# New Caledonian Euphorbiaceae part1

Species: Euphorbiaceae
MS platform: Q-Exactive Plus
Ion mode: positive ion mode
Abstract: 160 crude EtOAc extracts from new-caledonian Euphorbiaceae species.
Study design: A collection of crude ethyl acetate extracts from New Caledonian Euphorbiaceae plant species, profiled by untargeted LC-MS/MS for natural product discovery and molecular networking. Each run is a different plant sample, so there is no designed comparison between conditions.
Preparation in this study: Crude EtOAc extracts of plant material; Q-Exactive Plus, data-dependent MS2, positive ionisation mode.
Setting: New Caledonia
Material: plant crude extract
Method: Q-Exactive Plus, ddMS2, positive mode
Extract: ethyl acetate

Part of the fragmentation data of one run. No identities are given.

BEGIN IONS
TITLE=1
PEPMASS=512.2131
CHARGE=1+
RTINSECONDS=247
255.1019 8
271.0956 4
272.1034 4
288.0992 14
289.1057 4
301.1060 5
303.1213 6
313.1071 4
331.1174 100
332.1207 16
373.1285 8
END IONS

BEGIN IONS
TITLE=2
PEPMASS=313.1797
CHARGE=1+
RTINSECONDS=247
64.0350 22
95.0859 23
105.0700 25
107.0493 27
107.0857 23
119.0856 31
121.0649 50
121.1013 25
147.0803 100
159.0802 24
161.0962 22
267.1737 28
295.1693 47
313.1793 25
END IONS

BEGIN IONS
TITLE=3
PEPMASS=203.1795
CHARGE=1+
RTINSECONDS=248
81.0703 19
93.0702 11
95.0859 53
105.0701 16
107.0858 28
109.1014 35
119.0856 16
121.1013 20
123.1169 8
133.1012 19
147.1167 39
161.1323 16
175.1481 9
203.1793 100
END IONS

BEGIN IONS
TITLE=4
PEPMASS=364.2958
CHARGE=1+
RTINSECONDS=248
60.0562 13
69.0704 17
84.0812 30
98.0967 48
140.1181 41
180.1494 14
194.1650 19
196.1807 22
208.1807 100
210.1600 21
264.2431 14
332.2696 56
346.2847 12
364.2954 32
END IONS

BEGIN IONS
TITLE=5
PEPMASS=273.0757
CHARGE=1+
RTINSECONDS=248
64.0696 2
213.0540 2
228.0415 20
229.0463 2
243.0651 37
244.0688 5
255.0649 6
273.0755 100
END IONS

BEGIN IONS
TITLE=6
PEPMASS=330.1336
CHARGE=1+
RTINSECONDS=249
300.0863 100
301.0903 11
315.1100 13
330.1331 11
END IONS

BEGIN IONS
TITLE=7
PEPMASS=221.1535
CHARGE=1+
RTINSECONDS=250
69.0705 23
79.0547 40
81.0704 64
93.0703 100
95.0495 56
95.0859 43
105.0702 43
107.0857 99
119.0857 41
121.1013 22
133.1012 24
161.1323 50
203.1792 39
221.1535 81
END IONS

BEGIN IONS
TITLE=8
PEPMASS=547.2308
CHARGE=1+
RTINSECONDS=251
64.0624 12
285.1096 100
286.1135 12
END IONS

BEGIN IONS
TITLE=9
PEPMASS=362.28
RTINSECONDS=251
60.0563 100
69.0705 20
72.0562 11
81.0704 36
93.0703 33
107.0858 13
109.1014 16
110.0729 13
194.1651 19
196.1445 28
226.1549 37
330.2539 64
331.2569 11
362.2798 17
END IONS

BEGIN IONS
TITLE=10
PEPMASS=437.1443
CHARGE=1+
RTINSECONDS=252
157.0496 9
211.0972 7
219.0657 11
237.0757 49
250.0832 10
265.1066 10
275.0915 15
277.1069 21
279.0863 6
303.0861 100
304.0894 13
327.0855 10
345.0962 23
346.1048 7
END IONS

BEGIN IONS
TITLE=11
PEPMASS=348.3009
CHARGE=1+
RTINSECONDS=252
60.0563 100
69.0705 24
72.0562 11
81.0704 47
93.0703 19
95.0859 10
107.0858 11
135.1168 14
194.1651 31
196.1808 12
212.1756 6
330.2901 9
348.3008 12
END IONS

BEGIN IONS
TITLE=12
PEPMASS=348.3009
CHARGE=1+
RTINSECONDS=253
60.0564 100
69.0706 23
72.0563 10
81.0705 45
93.0704 17
95.0860 10
107.0860 9
135.1170 12
194.1654 26
195.1689 7
196.1811 9
212.1761 5
330.2906 6
348.3014 8
END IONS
